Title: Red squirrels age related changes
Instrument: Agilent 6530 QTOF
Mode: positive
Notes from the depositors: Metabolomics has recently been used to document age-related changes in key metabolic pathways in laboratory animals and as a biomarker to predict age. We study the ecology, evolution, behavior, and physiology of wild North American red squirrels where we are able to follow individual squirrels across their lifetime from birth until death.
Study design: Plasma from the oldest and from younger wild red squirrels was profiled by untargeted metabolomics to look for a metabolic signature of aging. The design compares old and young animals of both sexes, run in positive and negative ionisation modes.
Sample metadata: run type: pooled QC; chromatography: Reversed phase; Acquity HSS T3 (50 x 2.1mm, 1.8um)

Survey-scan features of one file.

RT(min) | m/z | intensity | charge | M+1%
26.51 | 832.596 | 2.6e3 | 1 | 68
26.52 | 782.595 | 5.6e3 | 1 | 53
26.52 | 591.497 | 4.8e3 | 1 | 51
26.52 | 214.987 | 3.1e3 | - | -
26.52 | 886.624 | 2.6e3 | 1 | 68
26.53 | 804.584 | 3.4e3 | - | -
26.53 | 139.984 | 2.6e3 | - | -
26.54 | 799.677 | 3.7e3 | - | -
26.55 | 995.664 | 2.9e3 | 1 | 65
26.55 | 780.576 | 3.2e3 | - | -
26.59 | 414.794 | 3.9e3 | 2 | 54
26.61 | 838.665 | 3.5e3 | - | -
26.61 | 619.297 | 3.1e3 | 1 | 47
26.62 | 908.604 | 5.8e3 | 1 | 78
26.62 | 436.304 | 3.3e3 | 2 | 45
26.62 | 870.602 | 3.0e3 | - | -
26.62 | 903.654 | 2.5e3 | 1 | 63
26.63 | 435.306 | 5.0e3 | 2 | 54
26.63 | 874.629 | 3.4e3 | - | -
26.63 | 816.680 | 2.8e3 | - | -
26.63 | 897.628 | 2.3e3 | - | -
26.64 | 691.529 | 1.1e4 | 1 | 50
26.64 | 893.625 | 3.8e3 | 1 | 71
26.64 | 435.807 | 2.8e3 | - | -
26.64 | 832.615 | 2.6e3 | - | -
26.64 | 139.982 | 2.5e3 | - | -
26.65 | 618.580 | 2.6e3 | 1 | 51
26.67 | 605.475 | 3.5e3 | 1 | 45
26.68 | 305.019 | 2.7e3 | - | -
26.69 | 853.717 | 5.2e3 | - | -
26.69 | 850.643 | 2.8e3 | - | -
26.70 | 874.778 | 2.6e3 | - | -
26.70 | 888.642 | 2.4e3 | - | -
26.70 | 128.979 | 2.3e3 | - | -
26.70 | 867.676 | 2.5e3 | - | -
26.71 | 667.528 | 1.1e4 | - | -
26.71 | 866.666 | 2.7e3 | - | -
26.72 | 828.649 | 4.3e3 | - | -
26.72 | 717.553 | 2.6e3 | 1 | 56
26.73 | 158.998 | 4.0e3 | - | -
26.74 | 669.580 | 2.7e3 | - | -
26.75 | 640.617 | 6.5e3 | 1 | 50
26.75 | 820.661 | 3.7e3 | 1 | 68
26.75 | 128.984 | 2.8e3 | - | -
26.76 | 272.950 | 2.6e3 | - | -
26.77 | 167.068 | 2.8e3 | - | -
26.78 | 577.520 | 6.0e3 | 1 | 40
26.78 | 612.557 | 3.7e3 | 1 | 46
26.79 | 749.550 | 5.7e3 | 1 | 59
26.79 | 317.242 | 3.4e3 | 2 | 37
26.80 | 788.630 | 2.3e3 | - | -
26.81 | 147.954 | 3.1e3 | - | -
26.83 | 840.648 | 4.7e3 | 1 | 58
26.83 | 290.931 | 2.7e3 | - | -
26.83 | 305.018 | 2.6e3 | - | -
26.84 | 818.654 | 3.2e3 | - | -
26.84 | 846.634 | 2.3e3 | - | -
26.85 | 824.655 | 3.5e3 | 1 | 67
26.85 | 630.581 | 7.2e3 | 1 | 45
26.85 | 139.984 | 2.7e3 | - | -
26.86 | 782.600 | 5.2e3 | 1 | 49
26.87 | 817.653 | 8.8e3 | - | -
26.88 | 838.634 | 9.5e3 | 1 | 55
26.88 | 783.602 | 2.7e3 | - | -
26.90 | 427.802 | 4.8e3 | 2 | 60
26.90 | 667.529 | 1.2e4 | 1 | 46
26.90 | 920.741 | 3.7e3 | 1 | 49
26.91 | 812.568 | 3.6e3 | - | -
26.92 | 688.622 | 5.2e3 | 1 | 52
26.92 | 822.642 | 3.2e3 | 1 | 66
26.95 | 188.979 | 2.8e3 | - | -
26.95 | 800.664 | 5.7e3 | 1 | 60
26.95 | 305.018 | 2.7e3 | - | -
26.97 | 758.602 | 5.2e3 | 1 | 56
26.98 | 839.678 | 3.4e3 | - | -
26.99 | 185.110 | 2.9e3 | - | -
26.99 | 810.593 | 2.7e3 | - | -
27.00 | 919.736 | 5.6e3 | - | -
27.00 | 631.497 | 2.7e3 | 1 | 45
27.00 | 128.984 | 2.7e3 | - | -
27.05 | 789.670 | 3.1e3 | 1 | 65
27.06 | 810.600 | 2.4e3 | - | -
27.07 | 601.339 | 3.4e3 | 1 | 33
27.08 | 758.220 | 3.3e3 | - | -
27.08 | 759.223 | 2.6e3 | - | -
27.08 | 763.178 | 2.5e3 | 1 | 66
27.09 | 330.250 | 7.6e3 | 1 | 17
27.09 | 705.501 | 2.3e3 | 1 | 54
27.10 | 638.571 | 1.1e4 | 1 | 50
27.10 | 659.505 | 3.4e3 | 1 | 46
27.10 | 603.535 | 1.3e4 | 1 | 40
27.10 | 339.289 | 3.2e3 | 1 | 27
27.10 | 652.588 | 3.1e3 | 1 | 60
27.11 | 666.603 | 1.1e4 | - | -
27.11 | 604.536 | 6.1e3 | - | -
27.11 | 330.752 | 3.4e3 | - | -
27.12 | 693.542 | 5.4e3 | 1 | 53
27.14 | 158.012 | 2.5e3 | - | -
27.20 | 420.319 | 1.3e4 | 2 | 54
27.31 | 453.319 | 2.7e3 | 1 | 20
27.32 | 888.647 | 6.1e3 | - | -
27.32 | 452.809 | 4.6e3 | - | -
27.33 | 866.665 | 1.2e4 | 1 | 59
27.34 | 827.703 | 3.6e3 | 1 | 59
27.35 | 889.660 | 3.4e3 | - | -
27.35 | 185.112 | 2.7e3 | - | -
27.35 | 128.982 | 2.8e3 | - | -
27.35 | 305.019 | 2.6e3 | - | -
27.38 | 272.949 | 2.8e3 | - | -
27.39 | 144.973 | 2.4e3 | - | -
27.40 | 290.929 | 2.9e3 | - | -
27.41 | 305.008 | 2.3e3 | - | -
27.43 | 440.808 | 6.4e3 | 2 | 56
27.43 | 926.729 | 2.8e3 | 1 | 49
27.43 | 139.982 | 2.6e3 | - | -
27.44 | 864.646 | 9.7e3 | 1 | 56
27.44 | 844.673 | 3.4e3 | 1 | 35
27.45 | 147.954 | 2.9e3 | - | -
27.45 | 834.679 | 7.7e3 | 1 | 54
27.46 | 843.669 | 9.8e3 | - | -
27.46 | 677.624 | 4.3e3 | - | -
27.48 | 654.639 | 2.5e3 | - | -
27.49 | 676.621 | 8.6e3 | - | -
27.49 | 185.109 | 2.5e3 | - | -
27.50 | 610.352 | 3.9e3 | 2 | 89
27.50 | 602.369 | 3.4e3 | 2 | 68
27.51 | 892.680 | 2.3e3 | 1 | 69
27.51 | 890.669 | 2.3e3 | - | -
27.52 | 305.017 | 2.8e3 | - | -
27.53 | 128.980 | 2.6e3 | - | -
27.55 | 631.528 | 3.6e3 | 1 | 43
27.55 | 669.543 | 1.3e4 | 1 | 47
27.58 | 667.670 | 2.4e3 | - | -
27.59 | 622.613 | 1.1e4 | 1 | 43
27.59 | 604.602 | 6.5e3 | 1 | 46
27.60 | 330.784 | 3.2e3 | 2 | 47
27.60 | 671.556 | 3.1e3 | - | -
27.63 | 868.681 | 2.7e3 | 1 | 79
27.65 | 305.017 | 2.8e3 | - | -
27.65 | 144.972 | 2.3e3 | - | -
27.66 | 185.110 | 3.1e3 | - | -
27.69 | 719.562 | 2.4e3 | 1 | 50
27.70 | 925.728 | 3.7e3 | - | -
27.73 | 305.021 | 2.7e3 | - | -
27.78 | 671.614 | 1.1e4 | 1 | 27
27.80 | 648.628 | 4.2e3 | 1 | 54
27.81 | 693.545 | 2.4e3 | - | -
27.85 | 376.313 | 4.5e3 | 1 | 36
27.85 | 167.070 | 3.8e3 | - | -
27.87 | 128.985 | 2.7e3 | - | -
27.89 | 683.523 | 4.9e3 | 1 | 51
27.94 | 305.018 | 2.8e3 | - | -
27.95 | 428.329 | 2.6e3 | 2 | 33
27.96 | 899.713 | 3.2e3 | - | -
27.97 | 427.327 | 1.4e4 | 2 | 55
28.03 | 147.955 | 2.5e3 | - | -
28.05 | 619.528 | 7.9e3 | 1 | 41
28.05 | 895.739 | 2.5e3 | - | -
28.06 | 881.515 | 2.4e3 | 1 | 58
28.09 | 899.716 | 3.5e3 | - | -
28.09 | 907.771 | 2.5e3 | - | -
28.15 | 670.607 | 3.3e3 | 1 | 48
28.17 | 128.982 | 2.9e3 | - | -
28.22 | 646.612 | 7.3e3 | 1 | 49
28.24 | 902.726 | 2.6e3 | - | -
28.25 | 900.716 | 2.8e3 | - | -
28.30 | 185.110 | 2.8e3 | - | -
28.31 | 633.508 | 1.4e4 | 1 | 42
28.32 | 305.019 | 2.7e3 | - | -
28.32 | 575.507 | 2.3e3 | - | -
28.34 | 856.690 | 2.5e3 | - | -
28.35 | 857.517 | 3.2e3 | - | -
28.36 | 690.639 | 9.0e3 | 1 | 45
28.36 | 668.653 | 2.8e3 | 1 | 50
28.37 | 290.930 | 2.5e3 | - | -
28.45 | 305.013 | 2.3e3 | - | -
28.47 | 185.114 | 2.5e3 | - | -
28.49 | 847.588 | 3.4e3 | 1 | 63
28.49 | 185.109 | 2.6e3 | - | -
28.51 | 636.630 | 7.8e3 | 1 | 44
28.51 | 618.620 | 3.8e3 | 1 | 50
28.56 | 844.683 | 2.9e3 | - | -
28.56 | 128.984 | 2.7e3 | - | -
28.59 | 907.773 | 2.4e3 | - | -
28.61 | 185.111 | 2.7e3 | - | -
28.65 | 147.954 | 2.7e3 | - | -
28.65 | 290.928 | 2.4e3 | - | -
28.65 | 139.982 | 2.4e3 | - | -
28.74 | 885.673 | 3.4e3 | - | -
28.75 | 659.526 | 6.9e3 | 1 | 55
28.81 | 671.560 | 7.4e3 | 1 | 48
28.85 | 885.681 | 3.3e3 | 1 | 71
28.86 | 147.954 | 2.5e3 | - | -
28.94 | 305.016 | 2.4e3 | - | -
28.96 | 829.714 | 3.0e3 | - | -
29.02 | 885.674 | 3.2e3 | - | -
29.02 | 885.766 | 2.4e3 | - | -
29.06 | 305.019 | 2.7e3 | - | -
29.08 | 128.983 | 3.1e3 | - | -
29.08 | 139.982 | 2.3e3 | - | -
